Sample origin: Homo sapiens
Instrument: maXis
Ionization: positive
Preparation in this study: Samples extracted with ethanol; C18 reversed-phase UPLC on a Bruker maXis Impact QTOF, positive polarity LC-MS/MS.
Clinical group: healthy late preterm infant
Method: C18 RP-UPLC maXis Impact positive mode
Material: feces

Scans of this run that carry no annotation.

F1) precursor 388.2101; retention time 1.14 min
98.096 = 4; 116.070 = 15; 128.109 = 4; 149.060 = 4; 164.107 = 11; 170.081 = 5;
194.083 = 5; 194.116 = 4; 197.012 = 5; 212.127 = 18; 229.157 = 5; 230.137 = 100;
231.140 = 8; 233.078 = 18; 248.146 = 9; 307.164 = 37; 355.186 = 23; 373.201 = 10

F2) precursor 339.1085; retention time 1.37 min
105.033 = 18; 163.074 = 18; 215.021 = 5; 337.103 = 100

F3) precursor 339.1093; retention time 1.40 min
105.033 = 23; 163.075 = 22; 215.023 = 5; 337.103 = 100; 339.107 = 5

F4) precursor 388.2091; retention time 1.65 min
86.100 = 6; 116.068 = 8; 164.107 = 10; 170.118 = 5; 194.116 = 5; 212.125 = 8;
229.152 = 7; 230.138 = 100; 242.104 = 5; 248.146 = 4; 307.164 = 26; 337.171 = 8;
355.185 = 22; 373.195 = 6

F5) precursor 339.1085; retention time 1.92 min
105.033 = 30; 163.074 = 23; 199.029 = 3; 215.022 = 6; 217.034 = 4; 235.045 = 4;
241.043 = 4; 337.102 = 100; 339.113 = 4

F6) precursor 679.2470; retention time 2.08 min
337.102 = 56; 338.104 = 11; 339.107 = 2; 365.134 = 100; 366.136 = 20; 367.139 = 2;
391.079 = 1

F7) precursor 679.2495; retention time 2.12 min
137.061 = 1; 149.060 = 1; 337.103 = 58; 338.104 = 10; 339.104 = 1; 365.041 = 1;
365.133 = 100; 366.137 = 28; 367.139 = 4; 373.067 = 1; 391.085 = 2

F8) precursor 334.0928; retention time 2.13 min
105.033 = 25; 106.036 = 2; 137.059 = 1; 149.059 = 100; 150.062 = 12; 151.067 = 1;
179.001 = 1; 197.012 = 2; 215.021 = 2

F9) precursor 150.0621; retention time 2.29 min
77.039 = 25; 95.049 = 31; 105.034 = 100; 106.036 = 8; 150.061 = 3

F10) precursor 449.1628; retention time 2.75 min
130.064 = 24; 146.059 = 6; 156.079 = 7; 159.090 = 4; 183.090 = 29; 184.074 = 89;
185.077 = 12; 185.104 = 3; 188.068 = 9; 229.095 = 100; 230.100 = 11; 243.112 = 2;
245.074 = 3; 253.093 = 4; 257.089 = 3; 271.107 = 3; 281.087 = 3; 449.163 = 3

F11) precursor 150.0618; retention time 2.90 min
77.037 = 13; 95.048 = 27; 96.055 = 3; 105.034 = 100; 106.036 = 5

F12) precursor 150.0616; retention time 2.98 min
77.040 = 22; 78.042 = 3; 95.048 = 32; 96.049 = 3; 105.034 = 100; 106.036 = 6;
124.987 = 3; 143.002 = 7

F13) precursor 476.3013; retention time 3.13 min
89.059 = 53; 130.063 = 14; 133.084 = 48; 134.088 = 5; 146.057 = 5; 148.059 = 6;
156.079 = 8; 159.090 = 4; 171.073 = 5; 177.111 = 22; 183.090 = 23; 184.074 = 90;
185.077 = 12; 188.068 = 9; 229.094 = 100; 230.098 = 14; 255.112 = 5; 459.271 = 7

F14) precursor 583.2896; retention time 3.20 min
87.043 = 4; 116.069 = 7; 197.126 = 5; 215.136 = 6; 220.056 = 9; 265.101 = 5;
267.119 = 11; 267.154 = 100; 268.158 = 15; 275.134 = 5; 323.150 = 4; 333.141 = 7;
337.102 = 73; 338.103 = 16; 339.137 = 5; 339.170 = 4; 567.296 = 6; 583.288 = 7

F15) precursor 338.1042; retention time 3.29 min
98.976 = 34; 116.985 = 27; 128.985 = 30; 159.081 = 19; 167.071 = 38; 181.081 = 20;
187.075 = 19; 189.087 = 16; 204.076 = 26; 205.082 = 20; 219.104 = 36; 231.096 = 19;
232.019 = 23; 249.110 = 100; 271.049 = 27; 304.186 = 29; 322.194 = 48; 338.102 = 65

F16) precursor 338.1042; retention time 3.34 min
105.031 = 15; 120.078 = 31; 121.063 = 25; 135.076 = 12; 151.067 = 10; 161.059 = 11;
167.070 = 31; 173.061 = 15; 239.075 = 13; 272.161 = 46; 273.159 = 13; 290.173 = 100;
291.182 = 11; 321.160 = 11; 338.104 = 51

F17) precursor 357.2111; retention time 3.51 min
81.070 = 19; 84.081 = 8; 99.042 = 19; 102.090 = 8; 105.032 = 36; 115.039 = 15;
123.115 = 27; 126.051 = 9; 143.093 = 31; 145.048 = 32; 159.063 = 43; 163.072 = 40;
202.105 = 63; 203.109 = 9; 216.121 = 100; 217.123 = 13; 250.152 = 11; 355.278 = 8

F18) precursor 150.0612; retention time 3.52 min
77.039 = 14; 95.048 = 27; 96.050 = 3; 105.033 = 100; 105.069 = 2; 106.036 = 5

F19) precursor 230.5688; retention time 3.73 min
77.038 = 7; 95.048 = 13; 100.990 = 2; 105.033 = 100; 106.037 = 6; 117.000 = 3;
119.000 = 3; 145.015 = 2; 149.058 = 45; 150.061 = 7; 160.988 = 8; 163.025 = 5;
178.999 = 23; 181.035 = 5; 197.010 = 49; 198.013 = 4; 215.020 = 68; 216.023 = 7

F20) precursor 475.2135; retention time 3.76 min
130.063 = 9; 183.089 = 20; 184.073 = 49; 185.078 = 7; 188.069 = 9; 199.073 = 6;
211.074 = 10; 223.072 = 11; 229.094 = 100; 230.097 = 15; 237.088 = 17; 251.103 = 7;
257.089 = 4; 261.124 = 8; 279.135 = 48; 280.138 = 7; 297.145 = 50; 298.148 = 7

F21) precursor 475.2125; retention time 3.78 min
130.063 = 12; 183.089 = 19; 184.073 = 48; 185.076 = 7; 188.068 = 9; 199.074 = 5;
211.074 = 9; 223.071 = 9; 229.094 = 100; 230.098 = 18; 237.087 = 13; 251.103 = 5;
257.088 = 5; 261.125 = 6; 279.134 = 34; 280.138 = 6; 297.145 = 32; 298.149 = 5

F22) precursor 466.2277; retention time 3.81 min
211.120 = 1; 212.126 = 1; 225.135 = 2; 271.140 = 3; 283.141 = 2; 284.147 = 1;
285.156 = 18; 286.160 = 4; 299.170 = 1; 343.161 = 21; 344.169 = 100; 345.172 = 21;
346.175 = 2; 466.228 = 10

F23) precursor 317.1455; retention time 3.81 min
95.049 = 2; 105.032 = 39; 106.035 = 3; 133.098 = 1; 134.057 = 4; 135.065 = 1;
136.074 = 2; 148.074 = 17; 149.058 = 100; 150.061 = 10; 151.064 = 1; 161.097 = 1;
166.084 = 10; 176.070 = 2; 194.078 = 12; 195.083 = 2; 257.125 = 1

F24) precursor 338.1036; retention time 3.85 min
99.042 = 28; 121.060 = 30; 130.063 = 75; 137.057 = 38; 145.094 = 23; 147.114 = 28;
151.039 = 25; 176.068 = 24; 293.177 = 37; 319.187 = 31; 336.178 = 100; 338.106 = 100

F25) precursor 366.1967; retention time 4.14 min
83.060 = 4; 93.043 = 2; 95.059 = 4; 95.085 = 2; 110.070 = 100; 111.073 = 5;
133.097 = 2; 137.057 = 3; 147.114 = 8; 156.074 = 34; 157.080 = 2; 193.120 = 2;
302.181 = 22; 303.184 = 4; 304.192 = 3; 320.188 = 2; 348.188 = 6; 366.193 = 4

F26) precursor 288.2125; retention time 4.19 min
85.028 = 100; 86.031 = 4; 109.098 = 1; 127.110 = 3; 129.077 = 1; 144.100 = 12;
145.104 = 1; 145.120 = 1; 229.139 = 11; 230.144 = 2; 288.213 = 18

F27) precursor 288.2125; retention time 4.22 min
83.049 = 2; 84.081 = 2; 85.028 = 100; 86.032 = 8; 105.069 = 2; 107.083 = 3;
127.108 = 2; 144.100 = 15; 145.119 = 2; 229.139 = 6; 230.144 = 2; 288.213 = 19

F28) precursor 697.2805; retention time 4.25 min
85.028 = 23; 97.027 = 11; 127.036 = 43; 133.099 = 12; 145.048 = 76; 147.114 = 35;
163.059 = 19; 165.126 = 14; 175.109 = 8; 193.119 = 100; 194.122 = 15; 211.130 = 54;
212.132 = 9; 229.140 = 20; 337.158 = 8; 355.169 = 32; 357.231 = 25; 373.178 = 29

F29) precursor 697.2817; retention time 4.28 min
85.028 = 21; 97.028 = 18; 109.027 = 8; 127.037 = 35; 133.100 = 11; 145.047 = 63;
147.115 = 44; 163.057 = 14; 165.125 = 21; 175.109 = 16; 193.119 = 100; 194.122 = 15;
211.130 = 75; 229.140 = 23; 337.159 = 12; 355.170 = 29; 357.232 = 8; 373.181 = 25

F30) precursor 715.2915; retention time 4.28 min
85.028 = 17; 97.027 = 14; 127.037 = 34; 133.099 = 11; 145.048 = 76; 147.114 = 37;
163.058 = 17; 165.125 = 19; 175.109 = 14; 193.119 = 100; 194.123 = 11; 204.083 = 11;
211.130 = 75; 212.133 = 9; 229.140 = 28; 337.160 = 9; 355.170 = 39; 373.180 = 32

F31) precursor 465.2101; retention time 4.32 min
92.049 = 6; 93.058 = 7; 108.041 = 6; 110.069 = 13; 124.085 = 26; 125.094 = 16;
133.098 = 6; 156.009 = 28; 169.119 = 11; 186.031 = 11; 187.131 = 12; 204.040 = 48;
279.087 = 19; 297.118 = 28; 298.124 = 7; 463.229 = 11; 463.257 = 9; 465.211 = 100

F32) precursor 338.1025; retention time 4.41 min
84.077 = 21; 93.070 = 29; 109.064 = 21; 129.100 = 24; 131.082 = 19; 135.079 = 19;
167.066 = 70; 168.075 = 25; 181.045 = 19; 193.116 = 24; 210.142 = 19; 273.095 = 53;
276.190 = 51; 277.200 = 18; 291.110 = 26; 321.210 = 26; 336.182 = 41; 338.104 = 100

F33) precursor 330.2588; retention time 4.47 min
105.032 = 24; 106.035 = 2; 107.082 = 1; 109.100 = 2; 121.100 = 3; 141.087 = 2;
144.136 = 7; 149.058 = 100; 149.093 = 3; 150.059 = 7; 158.154 = 2; 165.126 = 1;
166.120 = 5; 167.109 = 1; 184.130 = 10; 185.130 = 2; 202.141 = 2; 209.115 = 3

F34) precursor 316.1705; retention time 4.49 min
88.038 = 2; 95.049 = 1; 95.085 = 2; 105.032 = 34; 105.068 = 2; 106.046 = 5;
109.062 = 1; 119.084 = 1; 133.099 = 4; 137.058 = 2; 147.114 = 6; 149.057 = 100;
150.061 = 11; 151.071 = 2; 165.125 = 2; 175.109 = 1; 193.120 = 2; 280.152 = 1

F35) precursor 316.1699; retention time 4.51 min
95.084 = 2; 105.032 = 39; 105.068 = 2; 106.047 = 6; 109.063 = 2; 119.084 = 1;
133.099 = 5; 137.059 = 2; 147.114 = 6; 149.057 = 100; 150.061 = 10; 151.072 = 2;
151.109 = 2; 165.125 = 2; 193.119 = 4; 196.094 = 2; 212.196 = 1; 252.155 = 1

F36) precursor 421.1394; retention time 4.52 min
105.032 = 3; 107.083 = 3; 109.099 = 4; 121.101 = 3; 123.079 = 3; 125.093 = 3;
145.099 = 3; 149.132 = 4; 155.103 = 7; 159.114 = 5; 173.114 = 4; 180.985 = 8;
189.110 = 5; 229.141 = 11; 269.169 = 8; 419.200 = 11; 419.230 = 17; 421.139 = 100

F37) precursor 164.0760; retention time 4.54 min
77.038 = 19; 78.043 = 2; 95.048 = 30; 96.054 = 1; 105.033 = 100; 106.038 = 7

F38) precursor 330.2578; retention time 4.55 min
81.069 = 2; 93.068 = 2; 95.049 = 2; 95.084 = 2; 105.032 = 28; 106.033 = 1;
107.081 = 2; 120.063 = 2; 123.114 = 1; 131.081 = 2; 147.116 = 2; 149.057 = 100;
149.091 = 2; 150.060 = 5; 151.111 = 1; 158.151 = 15; 159.155 = 1; 215.019 = 2

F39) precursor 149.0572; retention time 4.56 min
77.039 = 18; 95.048 = 22; 96.051 = 3; 105.034 = 100; 106.039 = 11; 149.057 = 14

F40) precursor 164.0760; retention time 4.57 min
77.039 = 22; 78.042 = 2; 91.054 = 2; 95.048 = 28; 96.050 = 2; 105.033 = 100;
106.037 = 8

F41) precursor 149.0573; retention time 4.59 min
77.038 = 15; 95.048 = 31; 105.033 = 100; 106.041 = 5; 149.057 = 12

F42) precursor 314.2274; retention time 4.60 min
81.070 = 1; 85.028 = 16; 95.048 = 2; 105.032 = 37; 106.036 = 3; 109.062 = 1;
133.099 = 1; 144.102 = 2; 147.115 = 2; 149.057 = 100; 150.061 = 10; 151.107 = 1;
153.125 = 3; 157.048 = 2; 209.056 = 6; 255.155 = 5; 314.227 = 5

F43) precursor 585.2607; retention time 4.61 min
261.105 = 19; 343.160 = 12; 346.185 = 14; 349.192 = 15; 355.256 = 27; 356.261 = 10;
373.267 = 12; 390.177 = 15; 404.193 = 14; 419.214 = 11; 450.196 = 47; 451.198 = 12;
462.194 = 94; 463.202 = 48; 464.210 = 100; 465.214 = 51; 466.220 = 14; 585.264 = 21

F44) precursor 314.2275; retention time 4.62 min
85.028 = 10; 95.050 = 1; 105.032 = 35; 106.036 = 3; 144.099 = 2; 147.114 = 1;
149.057 = 100; 150.060 = 9; 153.123 = 2; 157.046 = 2; 209.055 = 2; 215.021 = 1;
255.153 = 3; 314.225 = 4

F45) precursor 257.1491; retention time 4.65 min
79.054 = 17; 85.028 = 100; 91.053 = 19; 93.069 = 14; 95.049 = 8; 95.085 = 9;
103.037 = 12; 105.032 = 57; 105.068 = 42; 107.048 = 15; 119.084 = 24; 133.062 = 15;
133.097 = 12; 144.100 = 57; 162.110 = 95; 163.072 = 23; 165.088 = 10; 215.018 = 15

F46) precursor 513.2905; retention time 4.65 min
85.027 = 23; 105.069 = 4; 119.084 = 7; 130.084 = 14; 133.099 = 5; 144.100 = 23;
147.115 = 6; 148.094 = 5; 183.062 = 6; 189.160 = 8; 203.175 = 9; 231.170 = 5;
261.106 = 6; 274.106 = 5; 333.201 = 19; 334.204 = 5; 378.257 = 5; 513.292 = 100

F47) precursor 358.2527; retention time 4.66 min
67.054 = 3; 81.069 = 32; 83.083 = 5; 85.027 = 18; 95.084 = 79; 96.088 = 5;
105.032 = 28; 119.083 = 5; 133.099 = 4; 137.130 = 100; 138.134 = 7; 144.099 = 16;
145.047 = 7; 155.141 = 60; 156.144 = 6; 163.072 = 33; 299.179 = 8; 358.253 = 92

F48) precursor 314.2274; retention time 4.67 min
81.068 = 3; 85.027 = 97; 86.031 = 3; 93.069 = 5; 97.063 = 3; 105.032 = 42;
106.034 = 4; 107.082 = 4; 109.100 = 3; 135.114 = 6; 144.100 = 14; 147.114 = 3;
149.057 = 100; 150.061 = 10; 153.126 = 4; 255.154 = 11; 277.213 = 3; 314.228 = 27

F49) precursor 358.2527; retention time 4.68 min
81.069 = 25; 85.027 = 43; 95.084 = 80; 105.032 = 55; 111.042 = 25; 133.098 = 7;
137.130 = 73; 144.099 = 25; 145.049 = 6; 155.141 = 47; 161.129 = 7; 163.072 = 66;
195.134 = 10; 235.089 = 6; 248.163 = 8; 299.179 = 7; 356.239 = 13; 358.252 = 100

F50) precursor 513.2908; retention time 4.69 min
85.028 = 15; 119.084 = 8; 130.084 = 19; 133.099 = 9; 144.099 = 14; 189.161 = 9;
247.080 = 8; 269.099 = 11; 277.210 = 9; 287.111 = 13; 310.179 = 6; 333.201 = 17;
351.177 = 19; 369.189 = 52; 370.193 = 9; 387.199 = 100; 388.203 = 28; 513.292 = 75

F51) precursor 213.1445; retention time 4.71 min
77.036 = 11; 79.053 = 37; 81.069 = 48; 83.047 = 8; 91.054 = 19; 93.068 = 19;
95.048 = 21; 95.084 = 16; 97.065 = 9; 105.033 = 100; 105.068 = 12; 106.038 = 15;
107.085 = 17; 109.101 = 10; 131.085 = 21; 133.098 = 9; 135.115 = 9; 149.058 = 45

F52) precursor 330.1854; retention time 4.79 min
74.061 = 3; 81.070 = 1; 95.047 = 1; 95.083 = 3; 102.054 = 4; 105.032 = 24;
105.068 = 1; 106.034 = 1; 107.084 = 2; 120.064 = 4; 131.084 = 2; 133.100 = 3;
135.114 = 1; 137.057 = 1; 147.113 = 4; 149.057 = 100; 150.060 = 7; 165.126 = 1

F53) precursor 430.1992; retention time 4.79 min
105.032 = 15; 113.057 = 10; 117.069 = 8; 121.063 = 11; 125.093 = 7; 129.067 = 6;
131.083 = 9; 133.100 = 16; 142.075 = 8; 145.101 = 7; 149.057 = 100; 150.061 = 12;
157.098 = 8; 175.109 = 50; 193.118 = 12; 235.128 = 72; 236.131 = 12; 427.260 = 11

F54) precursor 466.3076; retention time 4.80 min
107.085 = 20; 158.078 = 20; 159.114 = 26; 161.128 = 19; 199.145 = 29; 209.127 = 30;
213.160 = 33; 225.160 = 21; 227.138 = 29; 227.174 = 22; 291.104 = 23; 319.237 = 38;
337.247 = 87; 338.248 = 19; 371.250 = 96; 412.276 = 100; 413.284 = 34; 463.228 = 20

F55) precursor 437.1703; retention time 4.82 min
121.100 = 9; 125.094 = 10; 133.098 = 10; 147.114 = 9; 175.109 = 29; 235.129 = 44;
245.134 = 9; 246.136 = 10; 291.108 = 8; 317.131 = 15; 365.276 = 9; 377.150 = 48;
434.217 = 10; 434.252 = 8; 435.155 = 100; 435.228 = 39; 435.258 = 23; 437.171 = 18

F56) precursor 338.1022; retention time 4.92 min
81.069 = 20; 95.085 = 19; 105.032 = 35; 109.100 = 16; 123.078 = 14; 127.112 = 17;
151.077 = 14; 179.003 = 14; 199.086 = 16; 273.138 = 15; 318.238 = 19; 338.103 = 100

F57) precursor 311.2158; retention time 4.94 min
93.069 = 9; 95.049 = 10; 95.084 = 8; 105.032 = 44; 105.068 = 8; 107.082 = 7;
109.098 = 9; 121.099 = 10; 133.099 = 9; 139.109 = 7; 147.115 = 7; 149.057 = 100;
149.094 = 10; 151.110 = 7; 163.107 = 11; 193.119 = 7; 275.195 = 7; 293.206 = 9

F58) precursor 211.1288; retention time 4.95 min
77.038 = 5; 79.053 = 5; 81.032 = 6; 81.068 = 6; 91.050 = 5; 93.067 = 6;
95.046 = 11; 95.086 = 5; 105.031 = 100; 149.057 = 54

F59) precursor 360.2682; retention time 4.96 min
85.028 = 76; 86.032 = 4; 103.037 = 4; 105.032 = 67; 109.099 = 4; 139.109 = 4;
144.098 = 15; 145.047 = 17; 149.058 = 4; 155.102 = 4; 163.073 = 100; 163.147 = 7;
164.076 = 12; 181.156 = 4; 283.184 = 7; 284.187 = 4; 358.254 = 4; 360.267 = 71

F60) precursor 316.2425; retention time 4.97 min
85.027 = 100; 85.100 = 1; 86.031 = 4; 95.085 = 2; 105.032 = 19; 106.035 = 1;
129.076 = 2; 144.099 = 14; 149.057 = 44; 150.060 = 5; 155.140 = 8; 173.151 = 1;
257.170 = 14; 258.172 = 2; 316.243 = 33
